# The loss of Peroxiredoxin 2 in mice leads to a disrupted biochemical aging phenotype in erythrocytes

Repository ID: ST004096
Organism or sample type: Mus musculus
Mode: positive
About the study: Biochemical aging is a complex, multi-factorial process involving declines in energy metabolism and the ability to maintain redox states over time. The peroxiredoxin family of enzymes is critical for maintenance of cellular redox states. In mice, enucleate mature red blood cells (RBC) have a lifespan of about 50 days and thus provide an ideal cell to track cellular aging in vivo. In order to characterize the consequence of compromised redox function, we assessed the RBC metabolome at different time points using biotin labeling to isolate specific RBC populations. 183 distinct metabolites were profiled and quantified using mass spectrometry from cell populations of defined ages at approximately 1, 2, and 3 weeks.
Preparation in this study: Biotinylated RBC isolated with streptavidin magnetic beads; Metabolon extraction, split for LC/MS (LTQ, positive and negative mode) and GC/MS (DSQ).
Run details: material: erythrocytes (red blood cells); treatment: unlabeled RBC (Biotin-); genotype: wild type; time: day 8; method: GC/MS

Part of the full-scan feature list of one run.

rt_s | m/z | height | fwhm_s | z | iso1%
870 | 117.0 | 9.0e4 | 1 | - | -
870 | 284.1 | 6.8e4 | 1 | - | -
870 | 197.2 | 6.4e4 | 4 | - | -
870 | 204.7 | 1.2e5 | 2 | - | -
870 | 119.0 | 8.4e4 | 3 | - | -
870 | 251.2 | 8.1e4 | 5 | - | -
870 | 415.2 | 7.0e4 | 6 | - | -
871 | 249.4 | 1.1e5 | 2 | - | -
871 | 399.2 | 7.4e4 | 2 | 1 | 41
871 | 195.2 | 1.1e5 | 1 | - | -
871 | 190.3 | 8.9e4 | 4 | - | -
871 | 194.1 | 6.8e4 | 1 | - | -
871 | 340.0 | 6.1e4 | 3 | - | -
872 | 220.5 | 7.5e4 | 2 | - | -
872 | 97.0 | 7.4e4 | 2 | - | -
872 | 163.1 | 7.0e4 | 2 | - | -
872 | 328.3 | 7.6e4 | 3 | - | -
872 | 279.2 | 6.8e4 | 4 | - | -
873 | 146.5 | 1.3e5 | 2 | - | -
873 | 210.0 | 8.3e4 | 2 | - | -
873 | 264.7 | 8.0e4 | 3 | - | -
873 | 300.2 | 6.7e4 | 1 | - | -
873 | 96.1 | 2.5e5 | 3 | - | -
873 | 429.3 | 1.1e5 | 2 | - | -
873 | 93.1 | 7.6e4 | 4 | - | -
873 | 150.2 | 6.4e4 | 2 | - | -
873 | 177.1 | 1.1e5 | 2 | - | -
873 | 253.1 | 9.7e4 | 2 | - | -
873 | 328.8 | 6.1e4 | 4 | - | -
873 | 280.4 | 2.0e5 | 5 | - | -
873 | 431.1 | 7.2e4 | 5 | - | -
873 | 266.3 | 6.6e4 | 2 | - | -
874 | 145.2 | 6.9e4 | 4 | - | -
874 | 132.2 | 7.1e4 | 1 | - | -
874 | 195.2 | 7.1e4 | 2 | - | -
874 | 248.8 | 8.3e4 | 3 | - | -
874 | 179.0 | 8.6e4 | 3 | - | -
875 | 190.8 | 1.9e5 | 2 | - | -
875 | 72.2 | 1.6e5 | 3 | - | -
875 | 96.8 | 7.3e4 | 2 | - | -
